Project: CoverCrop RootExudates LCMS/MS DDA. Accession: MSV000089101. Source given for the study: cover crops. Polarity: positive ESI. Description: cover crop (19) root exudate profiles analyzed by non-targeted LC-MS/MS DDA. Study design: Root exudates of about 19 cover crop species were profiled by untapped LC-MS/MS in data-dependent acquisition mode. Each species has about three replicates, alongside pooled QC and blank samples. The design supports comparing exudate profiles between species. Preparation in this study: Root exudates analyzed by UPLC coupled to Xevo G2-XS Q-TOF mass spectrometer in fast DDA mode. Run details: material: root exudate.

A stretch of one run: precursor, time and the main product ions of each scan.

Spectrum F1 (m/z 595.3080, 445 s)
peak | 质荷比 | 相对强度
:--- | :--- | :---
1 | 99.0450 | 4
2 | 207.0683 | 4
3 | 229.0620 | 12
4 | 265.1242 | 5
5 | 266.0967 | 5
6 | 279.0941 | 4
7 | 297.1431 | 6
8 | 322.1270 | 5
9 | 388.2883 | 12
10 | 395.3331 | 4
11 | 397.2144 | 4
12 | 409.2616 | 6
13 | 410.2086 | 4
14 | 440.1796 | 4
15 | 451.0069 | 5
16 | 451.2165 | 5
17 | 511.1591 | 100
18 | 511.1807 | 20
19 | 517.2635 | 6
20 | 559.2433 | 6
21 | 578.2249 | 4
22 | 578.2549 | 10

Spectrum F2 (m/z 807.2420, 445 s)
peak | 质荷比 | 相对强度
:--- | :--- | :---
1 | 175.1346 | 2
2 | 206.1150 | 2
3 | 276.1628 | 2
4 | 450.9203 | 5
5 | 511.1772 | 2
6 | 517.2529 | 2
7 | 520.2563 | 2
8 | 521.6309 | 2
9 | 539.2643 | 3
10 | 570.4691 | 2
11 | 621.2163 | 2
12 | 621.7391 | 2
13 | 665.3170 | 2
14 | 666.7076 | 2
15 | 690.1620 | 2
16 | 705.1940 | 2
17 | 705.2526 | 2
18 | 737.6244 | 2
19 | 769.6120 | 2
20 | 789.4656 | 6
21 | 801.4351 | 8
22 | 807.2505 | 100

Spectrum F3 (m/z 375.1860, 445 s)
peak | 质荷比 | 相对强度
:--- | :--- | :---
1 | 93.0733 | 32
2 | 122.0290 | 19
3 | 145.1053 | 22
4 | 149.0261 | 56
5 | 153.0634 | 27
6 | 188.1617 | 21
7 | 195.0297 | 21
8 | 207.0555 | 21
9 | 207.0719 | 23
10 | 215.0975 | 20
11 | 217.1342 | 25
12 | 250.1528 | 23
13 | 293.1796 | 27
14 | 315.1523 | 30
15 | 315.2083 | 18
16 | 317.1491 | 43
17 | 317.1703 | 100
18 | 317.1821 | 32
19 | 334.1555 | 35
20 | 335.1829 | 40
21 | 335.2332 | 19
22 | 342.0604 | 24

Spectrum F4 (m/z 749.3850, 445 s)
peak | 质荷比 | 相对强度
:--- | :--- | :---
1 | 207.0629 | 2
2 | 295.2076 | 3
3 | 344.1541 | 4
4 | 395.2908 | 2
5 | 420.1327 | 3
6 | 452.2160 | 2
7 | 478.2930 | 2
8 | 500.2573 | 3
9 | 510.1173 | 3
10 | 521.8907 | 2
11 | 529.7117 | 2
12 | 619.8100 | 2
13 | 620.3441 | 3
14 | 636.2048 | 3
15 | 659.1720 | 2
16 | 666.8624 | 2
17 | 668.2645 | 2
18 | 708.3638 | 2
19 | 713.8942 | 3
20 | 732.3656 | 6
21 | 732.5179 | 3
22 | 749.3900 | 100

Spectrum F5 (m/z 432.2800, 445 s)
peak | 质荷比 | 相对强度
:--- | :--- | :---
1 | 121.0312 | 24
2 | 127.1161 | 35
3 | 135.0821 | 44
4 | 140.0814 | 25
5 | 150.0383 | 36
6 | 152.1134 | 23
7 | 157.0603 | 41
8 | 207.0727 | 26
9 | 221.1176 | 27
10 | 226.0800 | 30
11 | 230.1192 | 23
12 | 237.1091 | 28
13 | 262.1593 | 37
14 | 293.1436 | 37
15 | 302.2354 | 35
16 | 334.2354 | 100
17 | 362.2189 | 40
18 | 375.2180 | 26
19 | 391.2089 | 40
20 | 392.2141 | 29
21 | 392.2272 | 34
22 | 397.2043 | 34

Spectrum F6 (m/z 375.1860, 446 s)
peak | 质荷比 | 相对强度
:--- | :--- | :---
1 | 67.0570 | 23
2 | 116.0733 | 18
3 | 119.0560 | 16
4 | 142.0936 | 15
5 | 149.0249 | 65
6 | 149.0352 | 17
7 | 161.1380 | 20
8 | 207.0715 | 42
9 | 211.1164 | 15
10 | 216.8882 | 16
11 | 261.1560 | 15
12 | 275.1585 | 16
13 | 299.1687 | 17
14 | 307.1664 | 16
15 | 314.2210 | 18
16 | 317.1732 | 100
17 | 317.1843 | 53
18 | 318.1662 | 26
19 | 331.2228 | 18
20 | 335.1853 | 25
21 | 349.0157 | 22
22 | 357.2003 | 15

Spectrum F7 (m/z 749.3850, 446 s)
peak | 质荷比 | 相对强度
:--- | :--- | :---
1 | 187.1186 | 38
2 | 255.0844 | 34
3 | 311.1764 | 48
4 | 326.1305 | 32
5 | 354.2177 | 40
6 | 374.2457 | 36
7 | 385.1600 | 59
8 | 392.1532 | 41
9 | 422.2976 | 47
10 | 488.2290 | 44
11 | 492.5845 | 100
12 | 506.6509 | 32
13 | 563.3956 | 36
14 | 565.2106 | 41
15 | 576.2195 | 45
16 | 587.2605 | 33
17 | 620.1133 | 33
18 | 649.1638 | 66
19 | 656.9551 | 41
20 | 683.1605 | 33
21 | 732.3779 | 32
22 | 745.0463 | 34

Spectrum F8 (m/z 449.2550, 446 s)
peak | 质荷比 | 相对强度
:--- | :--- | :---
1 | 111.0849 | 12
2 | 136.0153 | 13
3 | 149.0217 | 11
4 | 153.0377 | 56
5 | 153.0451 | 100
6 | 163.1187 | 11
7 | 171.1320 | 13
8 | 173.1337 | 12
9 | 193.1400 | 12
10 | 208.0187 | 11
11 | 208.0728 | 18
12 | 229.1847 | 16
13 | 261.1480 | 11
14 | 281.1461 | 10
15 | 350.1326 | 10
16 | 352.0718 | 11
17 | 391.2118 | 10
18 | 409.1772 | 12
19 | 431.2324 | 13
20 | 431.3457 | 11
21 | 432.2434 | 15
22 | 432.2701 | 11

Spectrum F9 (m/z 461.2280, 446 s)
peak | 质荷比 | 相对强度
:--- | :--- | :---
1 | 84.0442 | 33
2 | 105.0709 | 21
3 | 107.0852 | 20
4 | 203.1169 | 50
5 | 207.0695 | 20
6 | 246.1540 | 19
7 | 247.0668 | 22
8 | 252.1270 | 19
9 | 273.2167 | 33
10 | 275.1769 | 31
11 | 275.2153 | 24
12 | 307.1258 | 23
13 | 316.1285 | 24
14 | 321.1737 | 24
15 | 327.2100 | 27
16 | 331.1562 | 24
17 | 333.1464 | 24
18 | 374.2376 | 23
19 | 379.1208 | 26
20 | 419.2456 | 33
21 | 430.2278 | 24
22 | 443.2530 | 100

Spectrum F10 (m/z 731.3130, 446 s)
peak | 质荷比 | 相对强度
:--- | :--- | :---
1 | 133.0882 | 8
2 | 144.0056 | 5
3 | 144.0844 | 4
4 | 160.0811 | 4
5 | 183.1014 | 6
6 | 299.1272 | 11
7 | 359.1967 | 8
8 | 387.1975 | 6
9 | 404.1740 | 4
10 | 420.7636 | 5
11 | 421.1099 | 100
12 | 421.1387 | 5
13 | 422.1094 | 20
14 | 422.1192 | 10
15 | 433.1898 | 5
16 | 480.2582 | 5
17 | 548.1715 | 7
18 | 574.2695 | 7
19 | 629.0955 | 7
20 | 685.0674 | 10
21 | 716.9738 | 10
22 | 723.0549 | 6

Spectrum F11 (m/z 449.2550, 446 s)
peak | 质荷比 | 相对强度
:--- | :--- | :---
1 | 100.1128 | 3
2 | 135.1161 | 6
3 | 136.0159 | 8
4 | 149.0868 | 6
5 | 149.1375 | 4
6 | 153.0418 | 48
7 | 183.0702 | 7
8 | 199.0684 | 4
9 | 263.0908 | 4
10 | 270.1673 | 4
11 | 281.1443 | 4
12 | 283.1667 | 4
13 | 296.2589 | 5
14 | 305.3221 | 4
15 | 319.0437 | 4
16 | 350.9724 | 3
17 | 390.2246 | 5
18 | 390.2434 | 6
19 | 391.2523 | 13
20 | 431.2482 | 8
21 | 433.2381 | 4
22 | 449.2516 | 100

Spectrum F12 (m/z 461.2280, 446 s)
peak | 质荷比 | 相对强度
:--- | :--- | :---
1 | 209.0690 | 31
2 | 216.1759 | 35
3 | 223.0424 | 31
4 | 223.1384 | 31
5 | 227.1784 | 98
6 | 238.0973 | 39
7 | 240.0674 | 43
8 | 246.1676 | 43
9 | 251.1342 | 94
10 | 292.1157 | 39
11 | 331.2359 | 41
12 | 344.2427 | 52
13 | 373.2377 | 37
14 | 379.1282 | 43
15 | 381.1311 | 54
16 | 400.1986 | 66
17 | 402.2386 | 100
18 | 417.2230 | 38
19 | 417.2738 | 35
20 | 443.2554 | 42
21 | 443.2692 | 49
22 | 444.2776 | 30

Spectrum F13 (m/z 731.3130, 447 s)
peak | 质荷比 | 相对强度
:--- | :--- | :---
1 | 112.1123 | 3
2 | 239.1261 | 3
3 | 265.1085 | 5
4 | 265.1718 | 5
5 | 299.1255 | 4
6 | 299.1380 | 3
7 | 300.1232 | 3
8 | 325.1515 | 5
9 | 381.0835 | 4
10 | 421.1107 | 100
11 | 422.1111 | 18
12 | 431.2100 | 3
13 | 467.2404 | 3
14 | 510.3095 | 5
15 | 523.6645 | 4
16 | 540.1714 | 3
17 | 592.9935 | 3
18 | 594.2972 | 3
19 | 620.3513 | 4
20 | 684.2814 | 5
21 | 686.3716 | 3
22 | 731.3163 | 32

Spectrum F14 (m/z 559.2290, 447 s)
peak | 质荷比 | 相对强度
:--- | :--- | :---
1 | 89.0673 | 13
2 | 129.0585 | 9
3 | 149.0215 | 16
4 | 155.0061 | 12
5 | 185.0737 | 10
6 | 207.0619 | 12
7 | 220.1367 | 16
8 | 231.1353 | 10
9 | 248.3010 | 18
10 | 265.0840 | 12
11 | 265.1084 | 100
12 | 267.0652 | 10
13 | 322.1245 | 9
14 | 333.2065 | 12
15 | 335.1783 | 29
16 | 335.1932 | 15
17 | 392.1516 | 15
18 | 413.1277 | 12
19 | 440.1399 | 13
20 | 457.2379 | 12
21 | 458.2408 | 9
22 | 531.2789 | 12

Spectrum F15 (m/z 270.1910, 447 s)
peak | 质荷比 | 相对强度
:--- | :--- | :---
1 | 85.0183 | 25
2 | 96.0994 | 40
3 | 105.0374 | 21
4 | 121.1105 | 28
5 | 123.0356 | 25
6 | 131.0838 | 22
7 | 136.9930 | 18
8 | 159.1131 | 18
9 | 173.1324 | 19
10 | 185.1221 | 23
11 | 188.0907 | 27
12 | 199.1370 | 45
13 | 210.1370 | 24
14 | 213.1526 | 71
15 | 226.1550 | 34
16 | 226.1644 | 33
17 | 227.1719 | 25
18 | 228.0917 | 20
19 | 240.1845 | 45
20 | 241.1738 | 37
21 | 252.1741 | 100
22 | 256.2143 | 20

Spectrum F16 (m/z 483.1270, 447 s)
peak | 质荷比 | 相对强度
:--- | :--- | :---
1 | 57.0366 | 62
2 | 99.0854 | 52
3 | 103.0744 | 49
4 | 107.0835 | 84
5 | 109.1097 | 48
6 | 131.0891 | 66
7 | 157.0783 | 54
8 | 181.1355 | 66
9 | 189.1733 | 49
10 | 204.0889 | 72
11 | 242.1668 | 56
12 | 269.1741 | 51
13 | 281.1448 | 82
14 | 295.9728 | 51
15 | 321.1893 | 93
16 | 331.1928 | 61
17 | 338.1338 | 48
18 | 381.3379 | 49
19 | 390.8144 | 59
20 | 419.4828 | 49
21 | 437.2589 | 100
22 | 461.2147 | 51

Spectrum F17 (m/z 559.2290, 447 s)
peak | 质荷比 | 相对强度
:--- | :--- | :---
1 | 174.0827 | 14
2 | 204.1032 | 18
3 | 207.0652 | 41
4 | 229.0577 | 25
5 | 231.1664 | 16
6 | 235.1060 | 22
7 | 265.1076 | 100
8 | 266.1082 | 20
9 | 277.1961 | 22
10 | 286.1874 | 21
11 | 309.0904 | 25
12 | 335.1751 | 29
13 | 335.1960 | 54
14 | 352.2239 | 27
15 | 364.1476 | 25
16 | 370.2443 | 18
17 | 376.1878 | 17
18 | 397.1018 | 34
19 | 448.2122 | 19
20 | 456.2022 | 18
21 | 501.2252 | 39
22 | 543.3150 | 28

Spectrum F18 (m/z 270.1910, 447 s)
peak | 质荷比 | 相对强度
:--- | :--- | :---
1 | 85.0347 | 13
2 | 115.1053 | 22
3 | 142.0790 | 17
4 | 163.1322 | 15
5 | 171.1062 | 44
6 | 191.1511 | 21
7 | 194.1003 | 24
8 | 198.1277 | 30
9 | 199.1384 | 29
10 | 212.1378 | 13
11 | 213.1522 | 28
12 | 224.1286 | 14
13 | 227.1784 | 22
14 | 228.0824 | 17
15 | 240.1822 | 13
16 | 241.1834 | 40
17 | 241.1984 | 13
18 | 242.1884 | 30
19 | 248.1451 | 21
20 | 252.1763 | 100
21 | 254.1871 | 17
22 | 256.1169 | 30

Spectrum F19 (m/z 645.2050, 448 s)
peak | 质荷比 | 相对强度
:--- | :--- | :---
1 | 131.0727 | 24
2 | 149.0223 | 54
3 | 207.0717 | 100
4 | 247.0954 | 22
5 | 265.1059 | 53
6 | 335.1134 | 35
7 | 347.1403 | 25
8 | 348.9279 | 31
9 | 355.0735 | 37
10 | 355.0862 | 35
11 | 393.1446 | 21
12 | 395.1296 | 21
13 | 413.1291 | 45
14 | 414.1233 | 22
15 | 471.1779 | 32
16 | 500.7888 | 19
17 | 531.2094 | 29
18 | 587.1785 | 19
19 | 609.2786 | 22
20 | 617.3091 | 21
21 | 627.2078 | 25
22 | 630.8587 | 21

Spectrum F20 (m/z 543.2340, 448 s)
peak | 质荷比 | 相对强度
:--- | :--- | :---
1 | 59.0495 | 24
2 | 59.0533 | 24
3 | 70.0672 | 18
4 | 161.1175 | 22
5 | 175.1378 | 25
6 | 191.1416 | 20
7 | 240.1673 | 37
8 | 261.1346 | 25
9 | 304.1981 | 28
10 | 337.2281 | 20
11 | 365.3185 | 19
12 | 377.2262 | 100
13 | 377.2375 | 46
14 | 378.2304 | 23
15 | 378.2426 | 19
16 | 385.2721 | 19
17 | 427.1704 | 20
18 | 466.2207 | 20
19 | 484.2065 | 25
20 | 485.1207 | 24
21 | 490.7292 | 22
22 | 497.1415 | 26

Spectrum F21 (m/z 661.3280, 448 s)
peak | 质荷比 | 相对强度
:--- | :--- | :---
1 | 165.0917 | 19
2 | 206.1575 | 8
3 | 207.0633 | 16
4 | 231.0837 | 9
5 | 339.1373 | 9
6 | 378.2417 | 19
7 | 386.0751 | 8
8 | 387.2350 | 8
9 | 389.1238 | 13
10 | 471.1800 | 8
11 | 499.2391 | 9
12 | 511.9422 | 9
13 | 518.5650 | 9
14 | 547.3492 | 8
15 | 555.2264 | 13
16 | 561.2028 | 9
17 | 599.2344 | 14
18 | 640.3950 | 11
19 | 641.3090 | 18
20 | 643.2932 | 12
21 | 645.3133 | 11
22 | 661.3197 | 100

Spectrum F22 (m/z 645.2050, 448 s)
peak | 质荷比 | 相对强度
:--- | :--- | :---
1 | 97.0691 | 38
2 | 207.0571 | 47
3 | 217.1323 | 34
4 | 307.1961 | 50
5 | 317.6681 | 71
6 | 318.1530 | 43
7 | 335.1116 | 88
8 | 335.2157 | 39
9 | 370.9778 | 37
10 | 373.2130 | 54
11 | 395.1097 | 51
12 | 443.2061 | 38
13 | 459.5141 | 41
14 | 474.2942 | 47
15 | 509.2774 | 63
16 | 524.2934 | 76
17 | 543.8323 | 38
18 | 585.3775 | 74
19 | 609.3491 | 100
20 | 613.8046 | 42
21 | 615.3671 | 44
22 | 627.2003 | 49

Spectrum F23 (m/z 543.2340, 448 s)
peak | 质荷比 | 相对强度
:--- | :--- | :---
1 | 111.0808 | 18
2 | 129.0206 | 16
3 | 156.0454 | 29
4 | 184.0883 | 16
5 | 185.0855 | 16
6 | 189.0296 | 17
7 | 215.0407 | 63
8 | 217.1678 | 21
9 | 219.1655 | 20
10 | 229.0462 | 24
11 | 244.1060 | 21
12 | 278.1849 | 43
13 | 298.0941 | 16
14 | 319.1543 | 29
15 | 349.1795 | 41
16 | 358.2256 | 29
17 | 373.1501 | 70
18 | 377.1961 | 16
19 | 377.2372 | 46
20 | 389.3237 | 18
21 | 447.2504 | 100
22 | 483.2202 | 21

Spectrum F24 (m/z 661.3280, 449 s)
peak | 质荷比 | 相对强度
:--- | :--- | :---
1 | 114.0981 | 3
2 | 131.1142 | 3
3 | 161.1005 | 2
4 | 245.1567 | 2
5 | 265.1106 | 17
6 | 333.1963 | 2
7 | 369.7284 | 4
8 | 387.0995 | 2
9 | 390.3274 | 3
10 | 436.7863 | 2
11 | 469.3159 | 3
12 | 538.2705 | 2
13 | 538.9508 | 4
14 | 575.2026 | 2
15 | 603.2341 | 3
16 | 603.5325 | 3
17 | 608.2805 | 4
18 | 611.2648 | 2
19 | 621.2999 | 3
20 | 650.6454 | 2
21 | 653.2993 | 3
22 | 661.3365 | 100

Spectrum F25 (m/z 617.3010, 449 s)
peak | 质荷比 | 相对强度
:--- | :--- | :---
1 | 141.0538 | 6
2 | 149.0285 | 7
3 | 171.1174 | 13
4 | 203.1456 | 6
5 | 255.0792 | 6
6 | 263.0950 | 5
7 | 275.1926 | 11
8 | 319.2258 | 8
9 | 319.2421 | 16
10 | 392.9147 | 24
11 | 394.1412 | 6
12 | 403.1165 | 21
13 | 495.0694 | 10
14 | 500.2587 | 10
15 | 501.1266 | 11
16 | 545.8800 | 8
17 | 547.5825 | 6
18 | 588.6660 | 13
19 | 599.3047 | 8
20 | 600.2727 | 7
21 | 606.7825 | 7
22 | 617.3040 | 100

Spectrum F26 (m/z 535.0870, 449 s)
peak | 质荷比 | 相对强度
:--- | :--- | :---
1 | 123.0782 | 25
2 | 126.8553 | 23
3 | 195.1066 | 21
4 | 207.0696 | 36
5 | 211.0488 | 26
6 | 215.1012 | 22
7 | 265.0985 | 22
8 | 265.1129 | 100
9 | 265.1214 | 48
10 | 323.1638 | 26
11 | 371.2165 | 20
12 | 405.2269 | 36
13 | 408.2355 | 29
14 | 416.1980 | 35
15 | 448.2617 | 26
16 | 448.3293 | 21
17 | 458.2458 | 35
18 | 461.2855 | 27
19 | 478.1328 | 22
20 | 481.2691 | 38
21 | 492.3084 | 21
22 | 506.1273 | 23

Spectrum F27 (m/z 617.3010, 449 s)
peak | 质荷比 | 相对强度
:--- | :--- | :---
1 | 89.0615 | 25
2 | 102.0548 | 16
3 | 149.0245 | 100
4 | 172.0365 | 26
5 | 215.0933 | 32
6 | 229.1664 | 30
7 | 253.1022 | 15
8 | 262.2319 | 14
9 | 265.1032 | 29
10 | 281.1204 | 15
11 | 305.1408 | 18
12 | 308.1732 | 18
13 | 319.2304 | 23
14 | 323.1553 | 20
15 | 363.2432 | 24
16 | 364.1468 | 22
17 | 403.0986 | 50
18 | 453.6815 | 14
19 | 573.5064 | 14
20 | 581.2296 | 15
21 | 600.3878 | 30
22 | 608.4702 | 21

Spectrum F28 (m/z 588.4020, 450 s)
peak | 质荷比 | 相对强度
:--- | :--- | :---
1 | 59.0528 | 100
2 | 104.1158 | 36
3 | 117.0894 | 84
4 | 117.0979 | 58
5 | 123.0925 | 32
6 | 147.1004 | 46
7 | 152.0200 | 46
8 | 157.1312 | 47
9 | 175.1333 | 41
10 | 207.0718 | 49
11 | 233.1772 | 65
12 | 234.1778 | 31
13 | 237.1068 | 30
14 | 267.1158 | 40
15 | 276.1119 | 40
16 | 306.2177 | 97
17 | 347.1621 | 65
18 | 364.1741 | 47
19 | 412.1685 | 56
20 | 516.3032 | 82
21 | 547.0418 | 33
22 | 559.7836 | 39

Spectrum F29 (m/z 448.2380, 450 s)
peak | 质荷比 | 相对强度
:--- | :--- | :---
1 | 150.0445 | 9
2 | 207.0667 | 12
3 | 212.1681 | 10
4 | 235.1380 | 32
5 | 251.1277 | 13
6 | 257.2333 | 9
7 | 276.2064 | 22
8 | 302.1828 | 10
9 | 333.2025 | 100
10 | 335.1747 | 11
11 | 367.2269 | 11
12 | 389.1983 | 19
13 | 389.2278 | 19
14 | 389.2603 | 12
15 | 391.2454 | 20
16 | 404.2726 | 13
17 | 405.2600 | 10
18 | 429.1429 | 11
19 | 430.2643 | 16
20 | 431.2625 | 12
21 | 431.2814 | 13
22 | 448.2382 | 38

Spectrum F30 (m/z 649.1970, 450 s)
peak | 质荷比 | 相对强度
:--- | :--- | :---
1 | 99.0094 | 69
2 | 99.9859 | 50
3 | 239.0970 | 76
4 | 241.1578 | 52
5 | 265.1040 | 52
6 | 265.1119 | 82
7 | 270.1011 | 52
8 | 327.1564 | 85
9 | 363.2124 | 48
10 | 371.1978 | 72
11 | 377.1856 | 63
12 | 390.1640 | 52
13 | 398.6983 | 100
14 | 406.2196 | 70
15 | 435.1283 | 76
16 | 436.1334 | 67
17 | 440.2362 | 63
18 | 462.1880 | 70
19 | 519.2772 | 74
20 | 554.3212 | 52
21 | 561.6366 | 56
22 | 601.3441 | 61

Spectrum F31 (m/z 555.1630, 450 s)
peak | 质荷比 | 相对强度
:--- | :--- | :---
1 | 143.0387 | 36
2 | 149.0274 | 53
3 | 149.0353 | 50
4 | 189.0560 | 46
5 | 194.1314 | 20
6 | 230.1542 | 17
7 | 244.1823 | 43
8 | 252.0974 | 20
9 | 265.1157 | 20
10 | 266.0070 | 27
11 | 285.1460 | 20
12 | 287.9572 | 25
13 | 320.1622 | 20
14 | 327.1252 | 100
15 | 328.1300 | 33
16 | 348.1349 | 19
17 | 382.2543 | 20
18 | 405.2633 | 28
19 | 427.1384 | 19
20 | 429.3073 | 19
21 | 486.2931 | 29
22 | 495.1505 | 20

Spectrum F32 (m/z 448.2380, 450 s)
peak | 质荷比 | 相对强度
:--- | :--- | :---
1 | 98.0917 | 21
2 | 136.1158 | 18
3 | 164.9302 | 21
4 | 171.0035 | 24
5 | 189.1259 | 17
6 | 207.0991 | 18
7 | 212.1627 | 18
8 | 215.1211 | 30
9 | 235.1424 | 26
10 | 249.1161 | 24
11 | 253.1152 | 23
12 | 287.0413 | 35
13 | 293.1394 | 20
14 | 321.2058 | 20
15 | 333.2093 | 100
16 | 348.1297 | 20
17 | 389.2159 | 35
18 | 389.2317 | 27
19 | 391.2363 | 19
20 | 404.2796 | 38
21 | 431.2135 | 19
22 | 448.2408 | 79

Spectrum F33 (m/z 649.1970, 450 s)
peak | 质荷比 | 相对强度
:--- | :--- | :---
1 | 229.1455 | 56
2 | 259.2082 | 33
3 | 307.1934 | 34
4 | 337.1840 | 58
5 | 355.2394 | 30
6 | 435.1114 | 100
7 | 450.0958 | 30
8 | 461.1744 | 33
9 | 509.2444 | 74
10 | 511.2681 | 35
11 | 523.2811 | 60
12 | 561.2823 | 59
13 | 564.3413 | 31
14 | 568.3078 | 59
15 | 572.6463 | 41
16 | 586.2530 | 31
17 | 590.3161 | 34
18 | 591.2675 | 36
19 | 605.0721 | 35
20 | 619.8538 | 44
21 | 632.3864 | 49
22 | 644.8536 | 34

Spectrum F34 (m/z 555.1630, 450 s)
peak | 质荷比 | 相对强度
:--- | :--- | :---
1 | 113.0670 | 34
2 | 149.0277 | 45
3 | 207.0738 | 35
4 | 213.1173 | 38
5 | 229.0708 | 75
6 | 266.1176 | 40
7 | 291.1971 | 43
8 | 294.2040 | 36
9 | 309.1404 | 100
10 | 327.1251 | 72
11 | 328.1224 | 42
12 | 333.2006 | 45
13 | 334.1880 | 34
14 | 356.1806 | 55
15 | 360.1329 | 35
16 | 389.1411 | 37
17 | 395.1826 | 35
18 | 405.2274 | 99
19 | 436.2997 | 42
20 | 451.2442 | 51
21 | 462.1786 | 34
22 | 511.2299 | 36

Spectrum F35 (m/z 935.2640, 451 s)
peak | 质荷比 | 相对强度
:--- | :--- | :---
1 | 385.1559 | 4
2 | 474.7511 | 3
3 | 565.1047 | 4
4 | 591.2531 | 5
5 | 607.3189 | 4
6 | 618.3680 | 4
7 | 632.1257 | 4
8 | 637.8557 | 7
9 | 694.3497 | 4
10 | 699.3088 | 5
11 | 706.1137 | 4
12 | 738.4042 | 4
13 | 781.1157 | 4
14 | 787.3102 | 3
15 | 787.3464 | 5
16 | 789.7768 | 7
17 | 790.4009 | 4
18 | 850.2595 | 4
19 | 873.3613 | 5
20 | 892.3069 | 4
21 | 929.4026 | 8
22 | 935.2653 | 100

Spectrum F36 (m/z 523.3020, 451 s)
peak | 质荷比 | 相对强度
:--- | :--- | :---
1 | 131.1081 | 37
2 | 146.0787 | 28
3 | 158.0613 | 31
4 | 160.0804 | 48
5 | 213.1120 | 41
6 | 215.0901 | 31
7 | 218.0910 | 28
8 | 239.1496 | 37
9 | 261.1209 | 32
10 | 323.1532 | 32
11 | 332.1874 | 30
12 | 350.2365 | 31
13 | 354.1994 | 29
14 | 361.6636 | 37
15 | 408.1914 | 37
16 | 440.7118 | 46
17 | 463.2321 | 43
18 | 465.2441 | 64
19 | 487.3311 | 98
20 | 488.3322 | 37
21 | 505.3007 | 29
22 | 505.3300 | 100

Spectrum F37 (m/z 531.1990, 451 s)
peak | 质荷比 | 相对强度
:--- | :--- | :---
1 | 147.0637 | 61
2 | 155.1129 | 62
3 | 184.0672 | 50
4 | 203.1434 | 59
5 | 217.1260 | 46
6 | 261.1484 | 75
7 | 306.0489 | 46
8 | 316.2043 | 66
9 | 320.0829 | 55
10 | 323.1934 | 100
11 | 333.2206 | 62
12 | 351.2169 | 52
13 | 369.1676 | 48
14 | 393.1880 | 48
15 | 419.1651 | 54
16 | 425.7393 | 75
17 | 433.2750 | 84
18 | 468.1485 | 46
19 | 470.2661 | 54
20 | 485.2668 | 59
21 | 486.2401 | 86
22 | 514.2867 | 91

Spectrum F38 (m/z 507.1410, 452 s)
peak | 质荷比 | 相对强度
:--- | :--- | :---
1 | 149.0207 | 19
2 | 169.0961 | 32
3 | 199.1022 | 27
4 | 221.1324 | 16
5 | 229.0492 | 20
6 | 246.0898 | 14
7 | 247.0487 | 21
8 | 254.2164 | 16
9 | 265.1029 | 100
10 | 265.1149 | 17
11 | 269.1225 | 16
12 | 279.2096 | 21
13 | 281.1000 | 14
14 | 305.1687 | 20
15 | 333.2249 | 13
16 | 341.1480 | 15
17 | 373.2332 | 13
18 | 387.1779 | 13
19 | 425.2422 | 14
20 | 460.1795 | 14
21 | 461.2690 | 18
22 | 466.2528 | 16

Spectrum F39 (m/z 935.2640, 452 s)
peak | 质荷比 | 相对强度
:--- | :--- | :---
1 | 204.1209 | 5
2 | 394.2379 | 4
3 | 590.3163 | 4
4 | 608.1221 | 4
5 | 630.2254 | 5
6 | 660.2584 | 7
7 | 660.3868 | 5
8 | 677.2009 | 8
9 | 757.1882 | 6
10 | 793.3497 | 7
11 | 831.2628 | 4
12 | 838.2429 | 7
13 | 850.4542 | 5
14 | 852.9886 | 5
15 | 868.1076 | 5
16 | 889.4183 | 13
17 | 894.2981 | 5
18 | 897.4938 | 5
19 | 902.4120 | 4
20 | 913.6801 | 4
21 | 918.4442 | 6
22 | 935.2645 | 100

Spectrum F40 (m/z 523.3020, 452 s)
peak | 质荷比 | 相对强度
:--- | :--- | :---
1 | 123.0835 | 49
2 | 183.0780 | 60
3 | 204.1507 | 49
4 | 231.0645 | 51
5 | 255.1035 | 67
6 | 277.1303 | 70
7 | 295.1967 | 84
8 | 307.2141 | 70
9 | 320.1397 | 58
10 | 327.1227 | 53
11 | 369.2082 | 60
12 | 380.1452 | 68
13 | 389.2462 | 60
14 | 395.2890 | 49
15 | 423.2373 | 100
16 | 432.1010 | 53
17 | 435.3129 | 49
18 | 443.1413 | 49
19 | 457.7901 | 51
20 | 505.3281 | 68
21 | 506.3145 | 58
22 | 506.3308 | 49

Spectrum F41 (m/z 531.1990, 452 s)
peak | 质荷比 | 相对强度
:--- | :--- | :---
1 | 117.0949 | 23
2 | 130.0318 | 17
3 | 169.0293 | 31
4 | 197.1356 | 18
5 | 203.0849 | 31
6 | 204.9792 | 17
7 | 232.9973 | 18
8 | 252.1206 | 18
9 | 265.0993 | 20
10 | 265.1091 | 35
11 | 304.2527 | 22
12 | 307.1459 | 20
13 | 349.2729 | 18
14 | 357.0919 | 22
15 | 375.2058 | 20
16 | 403.1238 | 26
17 | 403.2307 | 21
18 | 409.1660 | 20
19 | 432.1129 | 22
20 | 503.3177 | 17
21 | 514.2253 | 18
22 | 531.2001 | 100

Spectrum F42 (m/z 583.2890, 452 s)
peak | 质荷比 | 相对强度
:--- | :--- | :---
1 | 109.1034 | 14
2 | 158.0903 | 13
3 | 164.0569 | 12
4 | 166.0462 | 13
5 | 183.0992 | 26
6 | 207.0806 | 21
7 | 265.1003 | 16
8 | 301.1144 | 14
9 | 307.1834 | 13
10 | 326.1398 | 15
11 | 335.2300 | 13
12 | 337.1941 | 18
13 | 341.1327 | 12
14 | 396.7224 | 24
15 | 409.2154 | 29
16 | 410.0627 | 20
17 | 466.7289 | 12
18 | 543.1400 | 53
19 | 553.2819 | 16
20 | 554.3027 | 18
21 | 575.7761 | 14
22 | 583.2850 | 100

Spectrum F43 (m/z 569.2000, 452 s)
peak | 质荷比 | 相对强度
:--- | :--- | :---
1 | 160.9528 | 6
2 | 207.0629 | 14
3 | 217.0852 | 7
4 | 230.1201 | 6
5 | 291.1926 | 8
6 | 297.0381 | 18
7 | 303.0938 | 7
8 | 307.1789 | 6
9 | 355.0844 | 19
10 | 398.8072 | 8
11 | 413.1150 | 14
12 | 413.1284 | 8
13 | 436.3015 | 9
14 | 481.5205 | 8
15 | 482.1274 | 7
16 | 509.2358 | 7
17 | 512.1648 | 7
18 | 528.3257 | 14
19 | 533.2532 | 10
20 | 551.3819 | 6
21 | 563.6281 | 7
22 | 569.1938 | 100

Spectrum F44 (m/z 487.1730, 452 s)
peak | 质荷比 | 相对强度
:--- | :--- | :---
1 | 82.9445 | 18
2 | 163.1580 | 34
3 | 189.0526 | 20
4 | 189.0631 | 22
5 | 201.1096 | 19
6 | 205.0892 | 68
7 | 206.2061 | 57
8 | 207.0685 | 100
9 | 241.1538 | 27
10 | 263.1270 | 59
11 | 265.0983 | 22
12 | 265.1151 | 78
13 | 266.1201 | 19
14 | 294.1901 | 22
15 | 356.0158 | 22
16 | 365.1115 | 20
17 | 398.2382 | 27
18 | 426.3791 | 22
19 | 430.1494 | 22
20 | 441.2163 | 20
21 | 441.2390 | 36
22 | 462.2441 | 26

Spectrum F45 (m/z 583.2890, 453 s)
peak | 质荷比 | 相对强度
:--- | :--- | :---
1 | 100.1189 | 7
2 | 192.9852 | 6
3 | 208.0660 | 6
4 | 232.1383 | 5
5 | 236.1065 | 6
6 | 265.1087 | 7
7 | 273.0773 | 14
8 | 273.0875 | 10
9 | 333.2057 | 6
10 | 358.3368 | 8
11 | 395.2304 | 7
12 | 401.2900 | 7
13 | 402.1328 | 9
14 | 431.2089 | 8
15 | 489.1484 | 6
16 | 536.2842 | 6
17 | 542.2166 | 5
18 | 543.1381 | 14
19 | 543.1534 | 14
20 | 566.2987 | 8
21 | 566.3284 | 13
22 | 583.2971 | 100

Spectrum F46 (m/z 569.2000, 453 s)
peak | 质荷比 | 相对强度
:--- | :--- | :---
1 | 104.1106 | 4
2 | 149.0273 | 6
3 | 152.1144 | 3
4 | 153.0580 | 3
5 | 181.1377 | 4
6 | 188.1231 | 7
7 | 189.0522 | 4
8 | 207.0596 | 6
9 | 256.9716 | 4
10 | 265.1014 | 4
11 | 292.2848 | 4
12 | 297.0605 | 5
13 | 301.1704 | 3
14 | 335.2181 | 3
15 | 355.0862 | 17
16 | 356.0840 | 9
17 | 413.1234 | 9
18 | 414.1245 | 7
19 | 455.2454 | 3
20 | 531.6981 | 3
21 | 551.2727 | 5
22 | 569.1996 | 100

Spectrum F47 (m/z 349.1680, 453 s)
peak | 质荷比 | 相对强度
:--- | :--- | :---
1 | 93.0777 | 5
2 | 123.0518 | 4
3 | 139.0842 | 7
4 | 149.1196 | 3
5 | 163.0746 | 9
6 | 176.0918 | 3
7 | 178.0979 | 5
8 | 193.0715 | 5
9 | 193.0820 | 23
10 | 215.1131 | 4
11 | 222.1226 | 5
12 | 223.0244 | 4
13 | 223.0772 | 4
14 | 249.1402 | 4
15 | 249.1481 | 9
16 | 261.1496 | 4
17 | 267.1279 | 8
18 | 291.1562 | 100
19 | 291.1724 | 15
20 | 331.1602 | 3
21 | 331.1941 | 11
22 | 349.1696 | 6

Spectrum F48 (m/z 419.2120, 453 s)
peak | 质荷比 | 相对强度
:--- | :--- | :---
1 | 100.1133 | 40
2 | 105.0785 | 50
3 | 149.0212 | 32
4 | 155.0795 | 53
5 | 164.0588 | 33
6 | 171.0311 | 52
7 | 207.0669 | 44
8 | 217.1169 | 53
9 | 223.0858 | 51
10 | 236.0840 | 58
11 | 237.1195 | 32
12 | 276.0775 | 41
13 | 279.0689 | 49
14 | 317.1380 | 49
15 | 325.1684 | 45
16 | 331.2262 | 48
17 | 333.0995 | 40
18 | 357.2120 | 36
19 | 359.1781 | 41
20 | 359.1952 | 47
21 | 402.2277 | 57
22 | 419.2091 | 100

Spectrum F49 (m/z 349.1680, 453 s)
peak | 质荷比 | 相对强度
:--- | :--- | :---
1 | 95.0917 | 3
2 | 98.1082 | 4
3 | 107.0898 | 3
4 | 109.0682 | 4
5 | 119.0911 | 3
6 | 163.0755 | 11
7 | 185.1349 | 5
8 | 193.0871 | 17
9 | 194.0983 | 8
10 | 194.1944 | 3
11 | 205.1256 | 6
12 | 249.1462 | 3
13 | 273.1411 | 6
14 | 274.1565 | 3
15 | 289.1789 | 3
16 | 291.1573 | 100
17 | 292.1620 | 22
18 | 331.1796 | 9
19 | 331.1985 | 28
20 | 332.1794 | 5
21 | 339.1552 | 3
22 | 349.1644 | 8

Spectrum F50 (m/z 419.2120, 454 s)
peak | 质荷比 | 相对强度
:--- | :--- | :---
1 | 83.0856 | 76
2 | 107.0502 | 54
3 | 123.0407 | 36
4 | 138.0580 | 86
5 | 138.0690 | 53
6 | 161.1034 | 40
7 | 165.0124 | 63
8 | 179.0711 | 40
9 | 208.1404 | 37
10 | 219.0977 | 50
11 | 223.1272 | 36
12 | 233.1635 | 49
13 | 235.1044 | 46
14 | 239.0704 | 83
15 | 258.1585 | 37
16 | 273.1233 | 59
17 | 318.2160 | 42
18 | 319.2645 | 38
19 | 359.1781 | 100
20 | 361.2253 | 78
21 | 401.2219 | 63
22 | 401.2372 | 79

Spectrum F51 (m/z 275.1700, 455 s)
peak | 质荷比 | 相对强度
:--- | :--- | :---
1 | 79.0539 | 28
2 | 91.0536 | 35
3 | 100.9901 | 14
4 | 105.0689 | 100
5 | 107.0929 | 17
6 | 117.0723 | 13
7 | 119.0847 | 38
8 | 119.0902 | 15
9 | 121.0974 | 19
10 | 123.0750 | 11
11 | 131.0824 | 12
12 | 135.0838 | 18
13 | 143.0907 | 13
14 | 144.0771 | 11
15 | 145.1003 | 23
16 | 147.0749 | 13
17 | 163.1378 | 16
18 | 170.1093 | 13
19 | 171.1198 | 18
20 | 183.0978 | 12
21 | 246.1414 | 11
22 | 261.1548 | 25

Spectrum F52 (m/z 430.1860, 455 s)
peak | 质荷比 | 相对强度
:--- | :--- | :---
1 | 89.0630 | 56
2 | 105.0753 | 72
3 | 143.0762 | 100
4 | 149.0124 | 52
5 | 149.0212 | 55
6 | 149.0312 | 69
7 | 189.0518 | 55
8 | 194.0757 | 44
9 | 207.1532 | 42
10 | 235.1094 | 45
11 | 246.2009 | 51
12 | 277.1571 | 48
13 | 300.1524 | 48
14 | 329.1836 | 66
15 | 331.0961 | 45
16 | 331.2447 | 46
17 | 332.0977 | 68
18 | 353.0880 | 46
19 | 388.1367 | 65
20 | 389.1899 | 58
21 | 389.2171 | 46
22 | 413.2639 | 56

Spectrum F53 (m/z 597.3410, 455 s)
peak | 质荷比 | 相对强度
:--- | :--- | :---
1 | 226.1818 | 28
2 | 251.2081 | 35
3 | 287.1559 | 38
4 | 294.1796 | 50
5 | 319.0565 | 36
6 | 319.1493 | 49
7 | 334.2436 | 37
8 | 340.1664 | 35
9 | 355.0789 | 36
10 | 367.7509 | 36
11 | 371.2669 | 40
12 | 401.2508 | 34
13 | 464.2425 | 100
14 | 465.1770 | 30
15 | 537.3090 | 45
16 | 539.2668 | 37
17 | 550.3929 | 35
18 | 553.4612 | 36
19 | 561.3757 | 68
20 | 567.8314 | 50
21 | 571.3602 | 47
22 | 579.3428 | 59

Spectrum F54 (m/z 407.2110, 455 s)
peak | 质荷比 | 相对强度
:--- | :--- | :---
1 | 105.0352 | 31
2 | 117.0673 | 17
3 | 153.0667 | 21
4 | 171.0588 | 15
5 | 173.1371 | 10
6 | 179.0677 | 13
7 | 219.1316 | 13
8 | 232.1111 | 14
9 | 237.1526 | 20
10 | 263.1078 | 100
11 | 277.1502 | 14
12 | 279.1578 | 16
13 | 314.1438 | 28
14 | 339.9576 | 11
15 | 350.2515 | 13
16 | 361.2459 | 29
17 | 367.1964 | 23
18 | 372.1633 | 12
19 | 389.2259 | 30
20 | 390.0693 | 18
21 | 390.1718 | 12
22 | 407.2091 | 63

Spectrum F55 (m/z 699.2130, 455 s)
peak | 质荷比 | 相对强度
:--- | :--- | :---
1 | 89.0560 | 19
2 | 145.1047 | 16
3 | 207.0664 | 17
4 | 231.1299 | 16
5 | 239.1560 | 21
6 | 241.0880 | 16
7 | 265.1056 | 100
8 | 265.1173 | 42
9 | 269.0936 | 16
10 | 269.1038 | 30
11 | 282.2457 | 16
12 | 285.1704 | 14
13 | 349.1656 | 20
14 | 453.1256 | 83
15 | 491.2483 | 24
16 | 493.1416 | 14
17 | 506.3242 | 16
18 | 529.2537 | 22
19 | 574.5358 | 14
20 | 654.3217 | 25
21 | 656.3422 | 31
22 | 671.8700 | 16

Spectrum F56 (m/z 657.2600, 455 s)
peak | 质荷比 | 相对强度
:--- | :--- | :---
1 | 142.1223 | 2
2 | 202.0564 | 2
3 | 207.0750 | 5
4 | 216.0123 | 2
5 | 265.1058 | 2
6 | 265.1186 | 3
7 | 299.1124 | 3
8 | 327.2125 | 3
9 | 438.3544 | 3
10 | 442.7329 | 2
11 | 454.1356 | 2
12 | 467.2638 | 3
13 | 471.1645 | 2
14 | 485.2009 | 2
15 | 489.2666 | 2
16 | 499.1720 | 3
17 | 521.2910 | 2
18 | 559.1406 | 3
19 | 599.3057 | 2
20 | 613.1666 | 2
21 | 652.3246 | 2
22 | 657.2678 | 100

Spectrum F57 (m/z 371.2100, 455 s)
peak | 质荷比 | 相对强度
:--- | :--- | :---
1 | 83.0917 | 23
2 | 100.1126 | 21
3 | 109.0678 | 23
4 | 119.0937 | 32
5 | 135.0881 | 34
6 | 175.1148 | 23
7 | 193.0887 | 37
8 | 197.0187 | 21
9 | 231.1341 | 22
10 | 235.1478 | 22
11 | 236.1567 | 23
12 | 240.1672 | 23
13 | 242.1329 | 21
14 | 251.1217 | 23
15 | 296.1641 | 29
16 | 320.1602 | 35
17 | 329.1833 | 100
18 | 329.1965 | 91
19 | 330.2395 | 30
20 | 331.1878 | 23
21 | 332.1082 | 22
22 | 354.2068 | 24

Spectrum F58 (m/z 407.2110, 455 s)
peak | 质荷比 | 相对强度
:--- | :--- | :---
1 | 79.0615 | 12
2 | 123.0875 | 12
3 | 135.0809 | 13
4 | 163.1192 | 19
5 | 166.1073 | 17
6 | 168.0674 | 16
7 | 179.1156 | 11
8 | 221.0997 | 15
9 | 225.0742 | 10
10 | 251.0947 | 10
11 | 279.1604 | 16
12 | 282.9035 | 12
13 | 305.1501 | 16
14 | 305.8939 | 16
15 | 319.2223 | 41
16 | 320.2348 | 26
17 | 321.1419 | 13
18 | 348.2179 | 11
19 | 372.2166 | 13
20 | 389.2400 | 18
21 | 390.2670 | 24
22 | 407.2051 | 100

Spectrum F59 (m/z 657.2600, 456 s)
peak | 质荷比 | 相对强度
:--- | :--- | :---
1 | 133.0927 | 46
2 | 168.0584 | 44
3 | 208.0757 | 68
4 | 213.1405 | 38
5 | 237.1401 | 46
6 | 265.1147 | 35
7 | 293.9821 | 91
8 | 331.1455 | 39
9 | 381.1479 | 57
10 | 383.2649 | 71
11 | 471.2427 | 44
12 | 485.1988 | 40
13 | 510.8467 | 43
14 | 541.3185 | 40
15 | 547.1523 | 50
16 | 565.1674 | 51
17 | 565.8057 | 40
18 | 606.2470 | 39
19 | 611.3291 | 39
20 | 612.1960 | 55
21 | 639.8285 | 56
22 | 642.3894 | 100

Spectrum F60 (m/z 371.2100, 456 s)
peak | 质荷比 | 相对强度
:--- | :--- | :---
1 | 81.0713 | 34
2 | 99.0842 | 29
3 | 156.9905 | 35
4 | 159.1198 | 26
5 | 167.0702 | 26
6 | 179.1329 | 25
7 | 195.0813 | 43
8 | 218.1586 | 33
9 | 224.0121 | 29
10 | 229.0880 | 47
11 | 235.1415 | 41
12 | 245.1462 | 47
13 | 258.0318 | 25
14 | 273.2011 | 28
15 | 286.1933 | 44
16 | 289.1094 | 43
17 | 290.0755 | 28
18 | 308.9989 | 39
19 | 326.2135 | 26
20 | 329.1973 | 100
21 | 329.2120 | 58
22 | 371.2072 | 32
